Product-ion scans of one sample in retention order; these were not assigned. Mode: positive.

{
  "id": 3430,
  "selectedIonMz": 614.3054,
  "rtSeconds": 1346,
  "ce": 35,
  "mz": [220.7978, 235.8695, 307.2856, 355.3041, 356.0206, 369.4272, 380.9745, 405.7571, 406.3787, 410.3231, 421.2298, 430.0089, 440.3152, 444.2689, 465.6810, 482.2961, 484.1054, 485.2258, 494.1987, 505.3229, 509.9990, 521.9014, 534.9139, 550.2415, 552.4810, 567.9852, 584.8651, 596.0601],
  "ab": [11, 10, 18, 18, 39, 29, 9, 11, 35, 9, 9, 14, 15, 91, 16, 35, 13, 100, 24, 7, 20, 14, 21, 55, 16, 47, 23, 24]
}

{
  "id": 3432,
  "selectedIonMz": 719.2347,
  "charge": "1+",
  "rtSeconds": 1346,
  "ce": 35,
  "mz": [379.2665, 395.1132, 503.3188, 509.5579, 543.2772],
  "ab": [99, 68, 68, 100, 39]
}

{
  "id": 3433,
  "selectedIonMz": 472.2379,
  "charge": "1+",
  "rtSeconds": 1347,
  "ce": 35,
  "mz": [173.9629, 255.1940, 264.0981, 276.9331, 294.9259, 302.1105, 328.9843, 340.0997, 345.1958, 366.3717, 368.0082, 368.8663, 379.9460, 395.2462, 405.8282, 410.8069, 425.1097, 426.2118, 453.8491],
  "ab": [5, 3, 49, 4, 15, 4, 2, 2, 3, 2, 100, 3, 4, 13, 4, 4, 3, 19, 4]
}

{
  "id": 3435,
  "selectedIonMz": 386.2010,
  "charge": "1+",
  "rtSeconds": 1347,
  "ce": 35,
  "mz": [133.0174, 160.9045, 174.8939, 178.1284, 180.8446, 209.0206, 238.0786, 241.2248, 245.1279, 247.1164, 257.1437, 258.8105, 268.0808, 272.0998, 277.0687, 281.2643, 284.2900, 286.1026, 294.1599, 294.8940, 295.9957, 298.1558, 301.1336, 302.1888, 311.2329, 322.0279, 322.8560, 324.2243, 341.3473, 342.0229, 350.8315, 351.9129, 355.9343, 366.3622, 368.0682, 369.2426],
  "ab": [9, 10, 11, 39, 6, 8, 10, 17, 15, 46, 34, 96, 7, 15, 17, 27, 8, 21, 10, 66, 15, 16, 9, 15, 26, 13, 36, 89, 26, 29, 21, 9, 9, 38, 100, 25]
}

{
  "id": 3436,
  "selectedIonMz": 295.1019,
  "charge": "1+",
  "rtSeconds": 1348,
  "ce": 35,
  "mz": [97.0017, 115.0014, 121.0683, 127.0675, 132.0980, 132.9603, 139.1050, 144.9573, 160.9600, 162.9931, 168.9615, 174.9958, 176.9292, 179.0813, 181.1291, 188.8658, 190.1480, 191.2206, 193.0900, 205.1604, 207.0569, 214.1065, 217.1188, 222.9302, 228.2694, 234.2667, 238.1640, 241.0535, 249.2165, 250.1831, 253.9520, 259.0458, 262.8890, 271.3190, 277.1261, 278.0739],
  "ab": [28, 100, 3, 12, 5, 58, 8, 35, 6, 6, 15, 16, 6, 3, 3, 3, 26, 3, 3, 54, 8, 22, 3, 4, 99, 4, 3, 35, 22, 14, 3, 99, 4, 37, 73, 4]
}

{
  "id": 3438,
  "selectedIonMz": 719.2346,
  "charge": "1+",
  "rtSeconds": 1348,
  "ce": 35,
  "mz": [379.0994, 479.1146, 583.0670, 701.6013, 702.2518],
  "ab": [100, 22, 9, 34, 22]
}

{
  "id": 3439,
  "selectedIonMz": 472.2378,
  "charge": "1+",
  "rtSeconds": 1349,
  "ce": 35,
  "mz": [179.1582, 213.1059, 235.9738, 253.2021, 264.2200, 292.1551, 295.0239, 302.1008, 324.2084, 339.3695, 367.9973, 380.1721, 390.0715, 394.7147, 395.3301, 406.2086, 407.9621, 425.2625, 426.2271, 448.8105, 454.0201],
  "ab": [4, 2, 4, 2, 30, 2, 19, 10, 7, 3, 100, 8, 3, 4, 30, 10, 4, 10, 21, 3, 7]
}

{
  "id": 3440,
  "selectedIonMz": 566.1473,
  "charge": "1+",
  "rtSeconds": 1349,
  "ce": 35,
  "mz": [192.1424, 225.0142, 226.1727, 257.9980, 331.0198, 343.4238, 364.0242, 379.1769, 386.1966, 395.2900, 396.2374, 403.0786, 418.1508, 432.2222, 433.3699, 434.1328, 437.0963, 448.1234, 464.0647, 476.3386, 477.5435, 483.9843, 520.3671, 522.1218],
  "ab": [39, 86, 18, 26, 40, 15, 9, 100, 13, 25, 64, 35, 30, 36, 23, 13, 23, 13, 21, 94, 27, 13, 30, 82]
}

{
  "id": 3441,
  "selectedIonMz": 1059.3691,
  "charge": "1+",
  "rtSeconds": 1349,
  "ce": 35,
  "mz": [717.4700],
  "ab": [100]
}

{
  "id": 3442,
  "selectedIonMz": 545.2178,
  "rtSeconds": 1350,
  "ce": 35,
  "mz": [188.1484, 204.9120, 244.9719, 277.1536, 288.7378, 306.8971, 319.2777, 322.7230, 329.3039, 336.9571, 365.2405, 375.3339, 381.7496, 382.8062, 393.8185, 395.2169, 396.1133, 397.0747, 399.0894, 407.2595, 409.1973, 411.0577, 412.9378, 415.0320, 436.9249, 441.0258, 455.1425, 470.1707, 478.2346, 484.8223, 489.3641, 498.8716, 499.5025, 500.8113, 526.2311, 527.2174],
  "ab": [7, 7, 3, 11, 4, 15, 6, 3, 3, 5, 12, 29, 11, 9, 3, 36, 10, 100, 4, 4, 7, 26, 21, 7, 5, 10, 11, 8, 5, 9, 5, 10, 5, 4, 5, 32]
}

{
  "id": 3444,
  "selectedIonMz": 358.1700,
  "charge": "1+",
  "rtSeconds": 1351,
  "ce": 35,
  "mz": [114.9118, 150.1284, 151.0945, 162.8713, 208.9510, 226.1401, 258.0044, 258.8990, 276.9243, 295.0197, 339.8138, 340.7219],
  "ab": [7, 3, 5, 4, 14, 3, 8, 38, 2, 100, 12, 60]
}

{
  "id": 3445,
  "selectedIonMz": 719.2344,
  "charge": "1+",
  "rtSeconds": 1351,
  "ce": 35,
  "mz": [491.2804, 510.6903, 537.3558, 539.2842, 545.6545, 659.1432, 666.2674, 674.7285],
  "ab": [41, 72, 29, 77, 64, 100, 20, 32]
}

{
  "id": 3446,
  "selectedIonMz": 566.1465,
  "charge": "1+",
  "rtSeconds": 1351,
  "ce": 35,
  "mz": [223.1492, 224.9586, 225.9717, 235.1697, 243.0780, 255.2280, 358.0667, 359.8693, 379.0818, 390.0831, 394.6654, 396.1339, 406.8533, 414.2689, 428.3743, 431.5104, 434.0273, 437.3856, 446.2894, 460.2466, 521.2081, 522.2540, 547.5803, 548.3542],
  "ab": [9, 16, 26, 7, 4, 3, 8, 7, 87, 10, 22, 15, 3, 24, 7, 7, 20, 13, 8, 13, 9, 100, 48, 6]
}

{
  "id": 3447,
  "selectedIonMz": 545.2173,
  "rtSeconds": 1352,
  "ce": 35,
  "mz": [199.2198, 241.2223, 264.9938, 276.9188, 289.0152, 299.1445, 303.0906, 322.9133, 336.9938, 340.7199, 351.3827, 358.2781, 365.1796, 367.0697, 375.4315, 382.9561, 395.1879, 396.3190, 397.0217, 401.3619, 407.0449, 411.2144, 413.2263, 427.4236, 433.3548, 437.0995, 440.8488, 455.1124, 476.8429, 482.9507, 526.9936, 535.6388],
  "ab": [4, 3, 4, 8, 2, 4, 3, 15, 36, 3, 8, 2, 5, 6, 3, 8, 12, 20, 100, 3, 3, 13, 18, 4, 4, 3, 7, 4, 3, 2, 25, 14]
}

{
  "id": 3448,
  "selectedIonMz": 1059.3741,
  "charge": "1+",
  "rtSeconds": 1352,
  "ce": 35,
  "mz": [794.4305, 868.4430],
  "ab": [14, 100]
}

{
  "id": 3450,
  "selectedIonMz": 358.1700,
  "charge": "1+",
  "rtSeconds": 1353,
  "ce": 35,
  "mz": [114.9634, 150.0380, 151.1126, 163.0170, 178.9441, 208.9641, 225.9821, 240.9336, 257.9631, 258.8417, 294.2556, 294.9359, 339.0201, 340.0201, 340.7386],
  "ab": [7, 3, 4, 2, 3, 12, 3, 2, 4, 34, 16, 100, 2, 9, 40]
}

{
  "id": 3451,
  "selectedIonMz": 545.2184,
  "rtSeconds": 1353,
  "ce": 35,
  "mz": [161.0141, 223.0560, 276.7141, 279.1440, 302.0065, 318.9875, 322.9927, 337.0953, 352.2996, 353.2236, 358.3454, 365.0814, 375.2651, 379.2734, 382.9639, 392.8163, 395.0029, 397.0687, 411.0418, 413.0588, 416.2056, 421.2960, 425.9429, 481.1775, 504.1797, 524.7495, 526.9025],
  "ab": [3, 2, 3, 4, 2, 12, 3, 26, 4, 4, 7, 17, 39, 9, 14, 4, 26, 100, 8, 10, 5, 7, 3, 3, 3, 4, 20]
}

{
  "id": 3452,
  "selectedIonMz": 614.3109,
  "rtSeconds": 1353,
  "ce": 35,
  "mz": [259.0290, 316.1547, 355.0463, 356.2460, 383.0790, 388.2048, 409.1600, 410.0356, 411.1328, 421.7937, 463.7723, 480.1304, 482.3099, 484.1814, 485.3267, 494.3262, 521.4701, 522.7296, 541.9116, 549.9230, 552.0239, 567.9534, 570.1092, 577.9992, 579.4661, 596.0381, 597.0522],
  "ab": [15, 13, 29, 14, 20, 3, 16, 33, 35, 7, 6, 27, 15, 20, 29, 11, 18, 35, 13, 5, 14, 6, 10, 21, 9, 100, 3]
}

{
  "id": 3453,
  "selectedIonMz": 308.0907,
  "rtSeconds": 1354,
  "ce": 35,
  "mz": [130.0396, 144.0090, 162.0300, 178.9862, 197.8677, 205.8271, 233.0531, 243.9722, 262.1016, 290.1269],
  "ab": [3, 3, 26, 100, 2, 4, 15, 3, 4, 9]
}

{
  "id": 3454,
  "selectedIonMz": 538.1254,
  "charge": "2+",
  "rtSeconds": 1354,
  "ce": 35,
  "mz": [231.0872, 306.0969, 317.1025, 334.0383, 368.0079, 395.1339, 409.1681, 434.2598, 472.0948, 520.2098, 734.8461],
  "ab": [5, 12, 4, 100, 10, 6, 72, 2, 2, 12, 5]
}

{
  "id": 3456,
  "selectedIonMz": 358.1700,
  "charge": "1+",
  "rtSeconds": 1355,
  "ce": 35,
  "mz": [114.9439, 150.0482, 151.1319, 162.9467, 178.8712, 208.9529, 225.9772, 240.8910, 257.8235, 258.8664, 294.3188, 294.9507, 339.1364, 339.7552, 340.7804],
  "ab": [7, 3, 4, 2, 3, 11, 3, 3, 6, 35, 29, 100, 2, 5, 54]
}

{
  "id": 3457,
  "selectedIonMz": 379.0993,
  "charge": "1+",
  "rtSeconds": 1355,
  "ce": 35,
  "mz": [121.9506, 137.0827, 137.9613, 170.0214, 170.7963, 179.1015, 182.1156, 192.9765, 209.0527, 216.0052, 217.1058, 239.1694, 243.2284, 247.1701, 260.8669, 272.1355, 273.1934, 278.9136, 289.0153, 303.2045, 313.9511, 315.0647, 317.1541, 319.2416, 321.3221, 329.2238, 330.8362, 333.2774, 335.3222, 337.9552, 343.2160, 346.9937, 361.0296, 369.4552, 370.1859],
  "ab": [5, 5, 4, 5, 3, 5, 4, 9, 28, 14, 13, 10, 3, 76, 28, 2, 7, 7, 3, 7, 17, 9, 11, 5, 12, 2, 8, 19, 6, 5, 3, 7, 100, 12, 13]
}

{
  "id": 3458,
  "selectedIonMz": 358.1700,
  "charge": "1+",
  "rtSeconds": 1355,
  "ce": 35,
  "mz": [114.9117, 116.0857, 151.0351, 151.9828, 162.9143, 196.1670, 197.1086, 208.8269, 209.9821, 240.9776, 257.1355, 258.3231, 259.2711, 259.9254, 278.0657, 294.1897, 295.1573, 296.0323, 312.8645, 314.1330, 337.6816, 340.4173, 341.0808, 341.7069],
  "ab": [6, 3, 18, 3, 4, 5, 4, 10, 10, 3, 3, 11, 18, 15, 4, 10, 52, 100, 8, 2, 2, 23, 28, 60]
}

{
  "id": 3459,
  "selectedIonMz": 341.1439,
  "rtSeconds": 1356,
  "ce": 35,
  "mz": [143.9804, 163.2101, 169.9828, 176.1815, 198.9849, 205.0410, 208.9148, 212.9663, 217.9289, 225.1724, 234.1169, 236.1828, 237.0541, 237.7764, 250.9343, 253.2688, 259.0551, 263.3254, 267.0308, 275.2241, 279.1242, 280.0684, 295.1255, 296.3716, 297.2620, 300.0689, 305.9933, 311.0188, 318.7476, 323.0955, 324.1202, 325.3222, 326.2861, 331.1859, 332.1359, 332.7508],
  "ab": [7, 12, 15, 7, 11, 7, 11, 19, 11, 14, 10, 47, 46, 9, 22, 14, 9, 9, 9, 19, 14, 7, 66, 15, 18, 20, 11, 24, 11, 100, 12, 36, 8, 10, 17, 9]
}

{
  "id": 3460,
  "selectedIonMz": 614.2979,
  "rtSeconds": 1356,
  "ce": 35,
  "mz": [219.0347, 265.1850, 355.1519, 361.6617, 369.1818, 376.0395, 394.3781, 395.1765, 404.1217, 406.0042, 434.0242, 452.3159, 464.5000, 481.8289, 483.0809, 485.3968, 549.8019, 552.0829, 568.3056, 570.2611, 573.0242, 595.9570],
  "ab": [16, 53, 25, 22, 19, 61, 28, 47, 42, 82, 32, 25, 36, 13, 27, 69, 16, 100, 41, 26, 43, 69]
}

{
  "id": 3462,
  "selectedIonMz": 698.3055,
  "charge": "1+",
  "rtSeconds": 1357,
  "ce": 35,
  "mz": [288.1955, 358.4265, 506.3810, 565.2591, 566.2977, 680.2238],
  "ab": [17, 43, 34, 100, 24, 50]
}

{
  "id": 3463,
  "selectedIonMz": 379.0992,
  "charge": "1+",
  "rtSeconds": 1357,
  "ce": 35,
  "mz": [116.1011, 137.0890, 162.2124, 171.0041, 200.0771, 212.2498, 230.9438, 247.1910, 259.2292, 261.1755, 264.9291, 272.0047, 289.0807, 317.1592, 319.0355, 333.1212, 334.1693, 335.2368, 338.3121, 343.1891, 346.2029, 353.9009, 359.9209, 360.9491, 370.0373],
  "ab": [7, 13, 5, 11, 8, 4, 12, 100, 10, 5, 19, 6, 67, 13, 36, 62, 18, 16, 8, 54, 7, 8, 10, 94, 35]
}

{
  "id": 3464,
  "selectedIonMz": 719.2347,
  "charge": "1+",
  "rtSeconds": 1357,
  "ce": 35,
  "mz": [325.3953, 379.2764, 390.1898, 549.7131, 568.8692, 570.3339, 572.2820, 587.8895, 622.2468, 652.3622, 657.8842, 659.7337, 701.8068],
  "ab": [15, 5, 20, 100, 36, 10, 9, 43, 7, 20, 38, 7, 7]
}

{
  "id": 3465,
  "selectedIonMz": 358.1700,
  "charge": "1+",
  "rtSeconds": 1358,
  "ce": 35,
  "mz": [115.1017, 116.0400, 133.0013, 148.1383, 150.0734, 151.0385, 152.1258, 179.9260, 196.1668, 197.1721, 208.9994, 209.9717, 226.1868, 227.2533, 241.9643, 258.2488, 258.9099, 259.8466, 294.0820, 294.9230, 295.8923, 312.9878, 314.0963, 315.1522, 339.6704, 340.7090, 341.3696, 341.9719],
  "ab": [5, 3, 2, 3, 4, 31, 5, 2, 4, 5, 9, 14, 3, 3, 3, 8, 18, 32, 6, 65, 100, 10, 2, 3, 7, 53, 18, 46]
}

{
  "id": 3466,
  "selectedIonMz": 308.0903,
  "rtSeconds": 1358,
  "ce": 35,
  "mz": [130.0529, 143.9597, 162.0326, 178.9727, 206.0013, 233.0675, 244.0126, 261.8266, 290.1357, 298.8724],
  "ab": [5, 2, 25, 100, 2, 15, 2, 6, 10, 3]
}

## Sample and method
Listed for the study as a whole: Petroselinum crispum, blank sample
Mass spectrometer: LTQ-FT (Thermo Fisher Scientific)
Sample: treatment: cultivation shelf grown; organism: Petroselinum crispum; tissue: shoot
Data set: LC-MS analysis of parsley
